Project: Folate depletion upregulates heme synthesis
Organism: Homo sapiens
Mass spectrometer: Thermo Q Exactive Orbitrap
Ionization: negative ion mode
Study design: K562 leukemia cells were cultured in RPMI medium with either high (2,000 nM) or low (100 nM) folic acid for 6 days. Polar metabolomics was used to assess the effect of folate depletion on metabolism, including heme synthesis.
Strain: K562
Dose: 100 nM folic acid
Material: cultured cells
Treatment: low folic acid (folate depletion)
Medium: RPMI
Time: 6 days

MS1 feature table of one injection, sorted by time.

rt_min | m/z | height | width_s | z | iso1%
10.89 | 74.025 | 2.6e5 | 13 | - | -
10.89 | 338.073 | 2.6e5 | 6 | - | -
10.89 | 317.062 | 2.3e5 | 10 | - | -
10.89 | 283.029 | 2.1e5 | 11 | - | -
10.89 | 342.523 | 1.7e5 | 6 | - | -
10.89 | 177.040 | 1.7e5 | 15 | - | -
10.89 | 300.036 | 1.6e5 | 10 | - | -
10.89 | 349.053 | 1.5e5 | 6 | - | -
10.89 | 263.040 | 1.4e5 | 16 | - | -
10.89 | 158.925 | 1.2e5 | 13 | - | -
10.89 | 535.036 | 1.1e5 | 9 | - | -
10.89 | 320.452 | 1.1e5 | 8 | - | -
10.89 | 410.484 | 1.1e5 | 4 | - | -
10.89 | 284.022 | 1.0e5 | 8 | - | -
10.89 | 228.015 | 9.8e4 | 12 | - | -
10.89 | 408.078 | 9.3e4 | 11 | - | -
10.89 | 249.025 | 9.2e4 | 5 | - | -
10.89 | 641.914 | 9.0e4 | 15 | - | -
10.89 | 647.919 | 8.7e4 | 9 | - | -
10.89 | 475.034 | 8.6e4 | 22 | - | -
10.89 | 110.025 | 8.3e4 | 9 | - | -
10.89 | 179.044 | 8.2e4 | 11 | - | -
10.89 | 254.030 | 7.4e4 | 12 | - | -
10.91 | 394.068 | 7.3e5 | 6 | - | -
10.91 | 292.067 | 1.2e5 | 6 | - | -
10.91 | 361.496 | 1.1e5 | 10 | - | -
10.92 | 349.022 | 4.8e5 | 10 | 1 | 11
10.92 | 422.038 | 4.2e5 | 16 | - | -
10.92 | 460.054 | 3.4e5 | 9 | 1 | 13
10.92 | 708.024 | 3.4e5 | 13 | 1 | 39
10.92 | 545.968 | 2.7e5 | 15 | - | -
10.92 | 537.053 | 2.6e5 | 6 | 1 | 19
10.92 | 307.031 | 2.3e5 | 26 | - | -
10.92 | 625.936 | 2.3e5 | 11 | 1 | 21
10.92 | 88.988 | 2.1e5 | 11 | - | -
10.92 | 119.035 | 1.9e5 | 11 | - | -
10.92 | 552.064 | 1.7e5 | 9 | - | -
10.92 | 483.022 | 1.3e5 | 6 | - | -
10.92 | 524.962 | 1.3e5 | 11 | - | -
10.92 | 204.051 | 1.2e5 | 17 | - | -
10.92 | 534.054 | 1.2e5 | 9 | - | -
10.92 | 252.490 | 1.0e5 | 7 | - | -
10.92 | 421.042 | 1.0e5 | 8 | - | -
10.92 | 270.025 | 9.4e4 | 10 | - | -
10.92 | 433.043 | 8.0e4 | 9 | - | -
10.94 | 516.973 | 4.1e5 | 12 | 2 | 52
10.94 | 459.057 | 7.8e4 | 9 | - | -
10.96 | 543.934 | 3.1e5 | 12 | 1 | 14
10.96 | 135.024 | 3.0e5 | 11 | - | -
10.96 | 792.049 | 2.3e5 | 11 | - | -
10.96 | 426.982 | 2.3e5 | 12 | 1 | 15
10.96 | 118.014 | 1.4e5 | 11 | - | -
10.96 | 348.026 | 1.2e5 | 13 | - | -
10.96 | 417.022 | 1.2e5 | 17 | - | -
10.96 | 528.459 | 9.1e4 | 5 | - | -
10.96 | 463.060 | 7.6e4 | 9 | - | -
10.98 | 506.018 | 1.0e5 | 11 | - | -
11.00 | 184.001 | 7.7e5 | 13 | - | -
11.00 | 90.971 | 5.4e5 | 46 | - | -
11.00 | 350.041 | 3.9e5 | 25 | - | -
11.00 | 264.473 | 3.8e5 | 12 | - | -
11.00 | 379.032 | 2.4e5 | 15 | 1 | 17
11.00 | 279.052 | 1.6e5 | 29 | - | -
11.00 | 561.946 | 1.6e5 | 14 | - | -
11.00 | 244.961 | 1.1e5 | 12 | - | -
11.00 | 135.038 | 1.0e5 | 17 | - | -
11.02 | 571.106 | 9.0e4 | 11 | - | -
11.02 | 515.053 | 8.1e4 | 13 | - | -
11.03 | 282.019 | 5.6e5 | 13 | 2 | 19
11.03 | 135.035 | 4.2e5 | 22 | - | -
11.03 | 305.062 | 3.8e5 | 15 | - | -
11.03 | 135.034 | 3.8e5 | 9 | - | -
11.03 | 135.025 | 2.7e5 | 24 | - | -
11.03 | 219.014 | 2.1e5 | 26 | - | -
11.03 | 307.047 | 1.7e5 | 15 | 1 | 15
11.03 | 135.071 | 1.5e5 | 19 | - | -
11.03 | 735.983 | 1.4e5 | 9 | - | -
11.03 | 134.988 | 1.3e5 | 17 | - | -
11.03 | 342.071 | 1.2e5 | 11 | - | -
11.03 | 625.950 | 9.3e4 | 4 | - | -
11.03 | 135.013 | 7.7e4 | 13 | - | -
11.05 | 493.071 | 2.9e5 | 11 | 1 | 17
11.05 | 587.030 | 9.9e4 | 13 | - | -
11.07 | 456.992 | 6.8e5 | 14 | 1 | 16
11.07 | 211.001 | 4.1e5 | 15 | - | -
11.07 | 319.043 | 3.8e5 | 22 | 1 | 8
11.07 | 88.988 | 2.4e5 | 6 | - | -
11.07 | 415.036 | 2.3e5 | 17 | - | -
11.07 | 438.982 | 1.6e5 | 12 | 1 | 9
11.07 | 261.072 | 1.1e5 | 13 | - | -
11.07 | 751.962 | 8.7e4 | 9 | - | -
11.07 | 421.996 | 8.5e4 | 13 | - | -
11.07 | 105.757 | 7.4e4 | 15 | - | -
11.09 | 437.018 | 2.4e5 | 14 | - | -
11.10 | 247.009 | 3.6e5 | 13 | 1 | 20
11.10 | 479.108 | 1.3e5 | 14 | - | -
11.10 | 189.051 | 1.3e5 | 13 | - | -
11.10 | 171.041 | 1.2e5 | 13 | - | -
11.10 | 704.988 | 1.1e5 | 9 | - | -
11.10 | 231.977 | 8.9e4 | 13 | - | -
11.10 | 590.044 | 8.0e4 | 19 | 1 | 34
11.12 | 228.996 | 3.0e5 | 23 | - | -
11.12 | 289.115 | 1.7e5 | 10 | 1 | 15
11.14 | 198.002 | 3.5e5 | 13 | - | -
11.14 | 203.020 | 3.4e5 | 15 | - | -
11.14 | 144.030 | 2.2e5 | 13 | - | -
11.14 | 188.020 | 2.0e5 | 13 | - | -
11.14 | 536.068 | 1.5e5 | 12 | 1 | 22
11.14 | 310.988 | 1.5e5 | 31 | - | -
11.14 | 344.026 | 1.3e5 | 14 | - | -
11.14 | 243.025 | 1.2e5 | 13 | - | -
11.14 | 100.040 | 1.2e5 | 15 | - | -
11.14 | 328.937 | 1.1e5 | 22 | - | -
11.14 | 459.000 | 1.0e5 | 16 | - | -
11.14 | 186.514 | 9.2e4 | 17 | - | -
11.14 | 115.040 | 7.7e4 | 76 | - | -
11.16 | 348.038 | 2.1e5 | 10 | - | -
11.16 | 353.047 | 1.7e5 | 9 | - | -
11.18 | 362.017 | 5.0e5 | 11 | 1 | 11
11.18 | 742.071 | 3.3e5 | 15 | 1 | 27
11.18 | 103.051 | 2.7e5 | 13 | - | -
11.18 | 309.506 | 1.9e5 | 10 | - | -
11.18 | 233.030 | 1.6e5 | 15 | - | -
11.18 | 361.033 | 1.5e5 | 7 | - | -
11.18 | 361.021 | 1.4e5 | 11 | - | -
11.18 | 375.029 | 1.3e5 | 8 | - | -
11.18 | 276.053 | 1.3e5 | 9 | 1 | 30
11.18 | 273.997 | 1.3e5 | 11 | - | -
11.18 | 406.024 | 1.1e5 | 10 | - | -
11.18 | 199.170 | 1.1e5 | 489 | - | -
11.21 | 175.036 | 2.6e5 | 15 | - | -
11.21 | 437.037 | 1.3e5 | 13 | 1 | 16
11.21 | 320.043 | 1.2e5 | 12 | - | -
11.21 | 522.054 | 8.6e4 | 17 | - | -
11.23 | 500.068 | 1.3e5 | 16 | - | -
11.25 | 306.046 | 7.0e5 | 13 | - | -
11.25 | 221.030 | 4.4e5 | 15 | - | -
11.25 | 114.019 | 4.1e5 | 13 | - | -
11.25 | 113.996 | 2.3e5 | 13 | - | -
11.25 | 352.041 | 2.3e5 | 22 | - | -
11.25 | 128.035 | 2.1e5 | 59 | - | -
11.25 | 146.046 | 1.9e5 | 13 | - | -
11.25 | 431.047 | 1.1e5 | 12 | 1 | 23
11.25 | 335.062 | 9.3e4 | 14 | - | -
11.27 | 289.020 | 1.1e5 | 20 | 1 | 7
11.29 | 177.040 | 1.9e5 | 17 | - | -
11.29 | 251.041 | 1.6e5 | 13 | - | -
11.29 | 245.030 | 1.6e5 | 16 | - | -
11.29 | 239.003 | 1.1e5 | 45 | - | -
11.29 | 467.045 | 1.0e5 | 13 | 1 | 9
11.29 | 130.033 | 9.8e4 | 11 | - | -
11.29 | 401.060 | 8.8e4 | 10 | - | -
11.29 | 182.009 | 8.2e4 | 20 | - | -
11.30 | 297.025 | 2.4e5 | 12 | - | -
11.30 | 455.094 | 2.2e5 | 14 | 1 | 21
11.30 | 247.046 | 1.6e5 | 12 | - | -
11.30 | 589.108 | 1.0e5 | 13 | 1 | 27
11.32 | 249.025 | 4.0e5 | 12 | 1 | 12
11.32 | 341.015 | 3.2e5 | 14 | 1 | 21
11.32 | 489.076 | 1.6e5 | 8 | 1 | 23
11.32 | 434.094 | 1.5e5 | 12 | 1 | 18
11.32 | 281.051 | 1.4e5 | 13 | - | -
11.32 | 513.052 | 1.2e5 | 16 | 1 | 24
11.32 | 400.993 | 1.2e5 | 12 | 1 | 17
11.32 | 317.062 | 1.2e5 | 24 | - | -
11.32 | 186.046 | 1.1e5 | 13 | - | -
11.32 | 206.967 | 9.9e4 | 15 | - | -
11.32 | 151.038 | 8.9e4 | 13 | - | -
11.32 | 370.978 | 8.6e4 | 8 | - | -
11.34 | 327.036 | 2.7e5 | 17 | 1 | 14
11.34 | 329.015 | 1.9e5 | 11 | 1 | 12
11.36 | 330.047 | 1.7e5 | 14 | 1 | 11
11.36 | 241.059 | 1.3e5 | 15 | - | -
11.36 | 275.088 | 1.0e5 | 12 | - | -
11.36 | 196.025 | 9.1e4 | 17 | - | -
11.36 | 276.036 | 7.7e4 | 15 | - | -
11.38 | 404.047 | 2.2e5 | 14 | 1 | 16
11.39 | 402.011 | 1.2e5 | 16 | 1 | 15
11.41 | 371.538 | 1.4e5 | 14 | - | -
11.43 | 269.041 | 1.8e5 | 16 | - | -
11.43 | 744.086 | 1.4e5 | 15 | 1 | 31
11.43 | 304.012 | 1.2e5 | 12 | 1 | 28
11.43 | 289.067 | 7.9e4 | 14 | - | -
11.47 | 334.010 | 7.1e5 | 11 | - | -
11.47 | 263.021 | 4.8e5 | 13 | - | -
11.47 | 280.960 | 2.7e5 | 10 | - | -
11.47 | 118.994 | 1.4e5 | 13 | - | -
11.47 | 360.057 | 1.3e5 | 27 | 1 | 14
11.47 | 288.036 | 1.2e5 | 26 | 1 | 14
11.47 | 368.977 | 1.1e5 | 12 | 1 | 14
11.47 | 135.036 | 8.5e4 | 20 | - | -
11.47 | 119.002 | 7.5e4 | 13 | - | -
11.49 | 358.938 | 3.1e5 | 9 | 1 | 15
11.49 | 245.994 | 2.7e5 | 10 | - | -
11.50 | 72.993 | 4.9e5 | 13 | - | -
11.50 | 260.986 | 1.8e5 | 9 | - | -
11.50 | 149.009 | 1.5e5 | 18 | - | -
11.50 | 140.980 | 1.2e5 | 15 | - | -
11.50 | 262.025 | 1.1e5 | 14 | - | -
11.50 | 159.030 | 1.0e5 | 24 | - | -
11.50 | 192.981 | 8.0e4 | 11 | - | -
11.52 | 332.026 | 1.5e5 | 18 | - | -
11.54 | 222.972 | 1.1e5 | 18 | - | -
11.58 | 213.999 | 6.3e5 | 18 | 1 | 10
11.58 | 371.026 | 4.0e5 | 14 | 1 | 13
11.58 | 178.982 | 1.5e5 | 22 | - | -
11.58 | 300.949 | 1.2e5 | 16 | - | -
11.58 | 282.025 | 1.0e5 | 53 | - | -
11.58 | 359.073 | 9.7e4 | 13 | 1 | 22
11.60 | 243.014 | 1.4e5 | 14 | - | -
11.60 | 464.049 | 8.9e4 | 19 | - | -
11.61 | 338.066 | 3.3e5 | 11 | 1 | 13
11.61 | 277.020 | 3.3e5 | 16 | 1 | 9
11.61 | 236.041 | 2.6e5 | 12 | - | -
11.61 | 401.036 | 2.1e5 | 12 | 1 | 12
11.61 | 305.062 | 1.7e5 | 8 | - | -
11.61 | 195.030 | 1.7e5 | 24 | - | -
11.61 | 303.036 | 1.6e5 | 16 | - | -
11.61 | 137.024 | 1.1e5 | 20 | - | -
11.61 | 317.015 | 8.8e4 | 14 | - | -
11.61 | 341.052 | 7.4e4 | 17 | - | -
11.63 | 357.047 | 2.9e5 | 13 | 1 | 13
11.67 | 290.051 | 1.3e5 | 33 | - | -
11.69 | 205.035 | 7.5e5 | 11 | 1 | 7
11.69 | 297.036 | 3.9e5 | 12 | 1 | 9
11.69 | 179.020 | 2.9e5 | 13 | - | -
11.69 | 186.004 | 2.7e5 | 26 | - | -
11.69 | 124.004 | 2.0e5 | 20 | - | -
11.69 | 374.997 | 1.8e5 | 8 | - | -
11.69 | 244.952 | 1.7e5 | 8 | - | -
11.69 | 183.005 | 1.6e5 | 15 | - | -
11.69 | 126.020 | 1.4e5 | 107 | - | -
11.69 | 168.981 | 1.4e5 | 11 | - | -
11.69 | 239.019 | 1.3e5 | 26 | - | -
11.69 | 344.026 | 1.2e5 | 13 | - | -
11.69 | 331.031 | 9.3e4 | 13 | - | -
11.69 | 465.982 | 9.0e4 | 14 | 1 | 24
11.69 | 257.030 | 8.4e4 | 12 | - | -
11.69 | 187.025 | 8.0e4 | 41 | - | -
11.69 | 156.943 | 7.4e4 | 20 | - | -
11.71 | 379.063 | 2.5e5 | 12 | 1 | 18
11.71 | 236.023 | 1.3e5 | 9 | - | -
11.71 | 275.041 | 1.2e5 | 13 | 1 | 13
11.71 | 302.052 | 8.9e4 | 52 | - | -
11.71 | 226.942 | 8.3e4 | 8 | - | -
11.72 | 189.004 | 6.3e5 | 13 | 1 | 6
11.72 | 145.014 | 3.1e5 | 26 | - | -
11.72 | 142.014 | 2.5e5 | 35 | - | -
11.72 | 313.004 | 1.9e5 | 10 | - | -
11.72 | 274.057 | 1.6e5 | 11 | - | -
11.72 | 347.026 | 1.4e5 | 12 | - | -
11.72 | 450.089 | 1.3e5 | 15 | 1 | 22
11.72 | 358.039 | 1.2e5 | 12 | - | -
11.72 | 383.009 | 1.0e5 | 9 | - | -
11.72 | 144.030 | 9.8e4 | 13 | - | -
11.72 | 492.093 | 9.2e4 | 13 | 1 | 22
11.72 | 233.030 | 9.0e4 | 17 | - | -
11.74 | 504.039 | 2.0e5 | 9 | 1 | 17
11.74 | 333.057 | 1.9e5 | 13 | 1 | 14
11.74 | 655.111 | 9.0e4 | 12 | 1 | 20
11.76 | 78.959 | 5.6e5 | 20 | - | -
11.76 | 165.040 | 5.1e5 | 20 | - | -
11.76 | 170.009 | 2.8e5 | 33 | 1 | 8
11.76 | 209.030 | 2.8e5 | 17 | - | -
11.76 | 264.072 | 2.6e5 | 21 | - | -
11.76 | 308.062 | 9.7e4 | 20 | - | -
11.76 | 275.052 | 8.9e4 | 13 | - | -
11.76 | 480.080 | 7.5e4 | 20 | 1 | 22
11.76 | 649.093 | 7.5e4 | 12 | 1 | 46
11.78 | 633.129 | 4.7e5 | 12 | 1 | 23
11.80 | 219.014 | 4.6e5 | 15 | - | -
11.80 | 306.067 | 2.2e5 | 12 | - | -
11.80 | 167.994 | 1.4e5 | 20 | - | -
11.80 | 86.025 | 1.2e5 | 15 | - | -
11.80 | 329.062 | 1.2e5 | 13 | - | -
11.80 | 160.025 | 1.0e5 | 31 | - | -
11.81 | 588.075 | 2.5e5 | 14 | 1 | 21
11.81 | 311.052 | 9.8e4 | 18 | - | -
11.81 | 501.071 | 8.2e4 | 14 | 1 | 28
11.83 | 72.993 | 4.3e5 | 13 | - | -
11.83 | 162.004 | 3.6e5 | 11 | - | -
11.83 | 245.030 | 2.7e5 | 16 | 1 | 12
11.83 | 188.020 | 2.5e5 | 15 | - | -
11.83 | 215.020 | 1.9e5 | 42 | - | -
11.83 | 293.956 | 1.1e5 | 8 | - | -
11.83 | 88.004 | 1.0e5 | 26 | - | -
11.83 | 304.996 | 8.6e4 | 10 | - | -
11.87 | 500.068 | 4.0e5 | 17 | - | -
11.87 | 110.970 | 3.5e5 | 13 | - | -
11.87 | 200.965 | 3.0e5 | 13 | - | -
11.87 | 308.978 | 2.6e5 | 25 | - | -
11.87 | 138.987 | 1.8e5 | 13 | - | -
11.87 | 290.946 | 1.6e5 | 12 | - | -
11.87 | 221.939 | 1.4e5 | 9 | - | -
11.87 | 371.933 | 1.2e5 | 9 | - | -
11.87 | 204.980 | 1.2e5 | 9 | - | -
11.87 | 300.913 | 1.2e5 | 7 | - | -
11.87 | 186.965 | 1.1e5 | 11 | - | -
11.87 | 433.042 | 1.0e5 | 11 | - | -
11.87 | 232.014 | 9.8e4 | 9 | - | -
11.87 | 226.932 | 9.1e4 | 7 | - | -
11.87 | 211.971 | 8.1e4 | 13 | - | -
11.87 | 507.054 | 8.0e4 | 12 | - | -
11.87 | 282.957 | 7.5e4 | 7 | - | -
11.89 | 376.894 | 1.8e5 | 7 | 1 | 18
11.89 | 334.022 | 1.3e5 | 9 | - | -
11.89 | 299.916 | 1.3e5 | 7 | - | -
11.89 | 306.925 | 8.3e4 | 8 | - | -
11.90 | 270.939 | 7.9e5 | 13 | - | -
11.90 | 287.953 | 5.2e5 | 13 | - | -
11.90 | 209.976 | 4.3e5 | 15 | - | -
11.90 | 434.038 | 3.7e5 | 12 | 1 | 14
11.90 | 213.015 | 3.4e5 | 15 | - | -
11.90 | 233.011 | 3.2e5 | 12 | 1 | 8
11.90 | 275.017 | 3.1e5 | 13 | - | -
11.90 | 144.945 | 2.9e5 | 13 | - | -
11.90 | 366.927 | 2.5e5 | 13 | 1 | 16
11.90 | 289.949 | 2.3e5 | 11 | 1 | 15
11.90 | 261.072 | 2.2e5 | 13 | - | -
11.90 | 258.975 | 2.1e5 | 15 | - | -
11.90 | 269.942 | 2.0e5 | 12 | - | -
11.90 | 132.995 | 1.8e5 | 11 | - | -
11.90 | 88.991 | 1.5e5 | 9 | - | -
11.90 | 88.985 | 1.2e5 | 9 | - | -
11.90 | 128.968 | 1.1e5 | 15 | - | -
11.90 | 242.030 | 1.0e5 | 12 | - | -
11.90 | 198.954 | 9.3e4 | 35 | - | -
11.90 | 314.946 | 9.1e4 | 12 | - | -
11.90 | 616.908 | 8.8e4 | 9 | 1 | 28
11.90 | 192.962 | 8.0e4 | 13 | - | -
11.90 | 681.111 | 7.9e4 | 13 | 1 | 33
11.90 | 558.038 | 7.6e4 | 6 | 2 | 37
11.90 | 328.927 | 7.5e4 | 11 | - | -
11.92 | 247.057 | 1.1e5 | 12 | - | -
11.94 | 309.046 | 6.5e5 | 15 | - | -
11.94 | 90.971 | 5.5e5 | 37 | - | -
11.94 | 96.969 | 4.7e5 | 11 | - | -
11.94 | 518.956 | 4.1e5 | 15 | 1 | 28
11.94 | 594.926 | 2.9e5 | 9 | 1 | 23
11.94 | 610.905 | 1.7e5 | 9 | 1 | 17
11.94 | 371.062 | 1.6e5 | 14 | - | -
11.94 | 348.916 | 1.6e5 | 13 | 1 | 18
11.94 | 326.052 | 1.4e5 | 12 | 1 | 8
11.94 | 454.074 | 1.3e5 | 17 | 1 | 23
11.94 | 284.041 | 1.3e5 | 17 | - | -
11.94 | 319.031 | 1.2e5 | 15 | - | -
11.94 | 272.928 | 8.3e4 | 8 | - | -
11.94 | 315.047 | 8.1e4 | 15 | - | -
11.94 | 271.938 | 7.9e4 | 13 | - | -
11.94 | 125.036 | 7.4e4 | 17 | - | -
11.96 | 417.022 | 2.1e5 | 13 | 1 | 8
11.96 | 368.026 | 2.0e5 | 11 | 1 | 17
11.96 | 235.009 | 8.1e4 | 12 | - | -
11.98 | 204.015 | 7.4e5 | 13 | 1 | 8
11.98 | 361.041 | 5.9e5 | 13 | 1 | 13
11.98 | 520.907 | 3.9e5 | 13 | 1 | 12
11.98 | 493.945 | 2.6e5 | 9 | 2 | 35
11.98 | 392.903 | 2.5e5 | 13 | 1 | 18
11.98 | 111.020 | 2.1e5 | 15 | - | -
11.98 | 501.934 | 1.3e5 | 10 | - | -
12.00 | 316.031 | 1.3e5 | 13 | - | -
12.00 | 534.934 | 8.4e4 | 12 | - | -
12.01 | 416.014 | 3.4e5 | 8 | - | -
12.01 | 323.029 | 2.3e5 | 14 | 1 | 10
12.01 | 304.982 | 1.6e5 | 11 | - | -
12.01 | 252.960 | 1.5e5 | 13 | - | -
12.01 | 248.041 | 1.3e5 | 13 | - | -
12.01 | 264.942 | 1.2e5 | 9 | - | -
12.01 | 498.992 | 9.2e4 | 13 | - | -
12.01 | 407.014 | 9.1e4 | 8 | - | -
12.01 | 204.051 | 8.4e4 | 15 | - | -
12.01 | 359.989 | 8.0e4 | 12 | - | -
12.01 | 247.046 | 7.5e4 | 30 | - | -
12.03 | 347.025 | 1.1e5 | 15 | - | -
12.05 | 307.031 | 2.3e5 | 23 | 1 | 13
12.05 | 138.971 | 2.1e5 | 13 | - | -
12.05 | 442.017 | 2.0e5 | 14 | - | -
12.05 | 282.953 | 1.5e5 | 12 | - | -
12.05 | 144.980 | 1.3e5 | 15 | - | -
12.05 | 364.982 | 1.3e5 | 13 | 1 | 13
12.05 | 241.012 | 1.2e5 | 21 | - | -
12.05 | 526.910 | 8.6e4 | 17 | 1 | 17
12.05 | 602.914 | 8.3e4 | 12 | - | -
12.07 | 388.935 | 3.6e5 | 11 | - | -
12.09 | 168.991 | 4.2e5 | 15 | - | -
12.09 | 211.001 | 3.6e5 | 15 | - | -
12.09 | 196.923 | 3.1e5 | 11 | - | -
12.09 | 436.956 | 3.0e5 | 11 | 1 | 8
12.09 | 98.956 | 2.8e5 | 11 | - | -
12.09 | 216.909 | 1.5e5 | 11 | - | -
12.09 | 118.942 | 1.5e5 | 15 | - | -
12.09 | 174.937 | 1.1e5 | 13 | - | -
12.09 | 312.949 | 1.1e5 | 16 | - | -
12.09 | 343.993 | 8.9e4 | 9 | - | -
12.11 | 246.025 | 2.3e5 | 13 | 1 | 15
12.11 | 630.965 | 9.2e4 | 12 | 1 | 12
12.11 | 231.014 | 7.8e4 | 14 | - | -
12.12 | 96.969 | 6.3e5 | 11 | - | -
12.12 | 259.022 | 2.7e5 | 19 | 1 | 8
12.12 | 288.987 | 1.8e5 | 8 | - | -
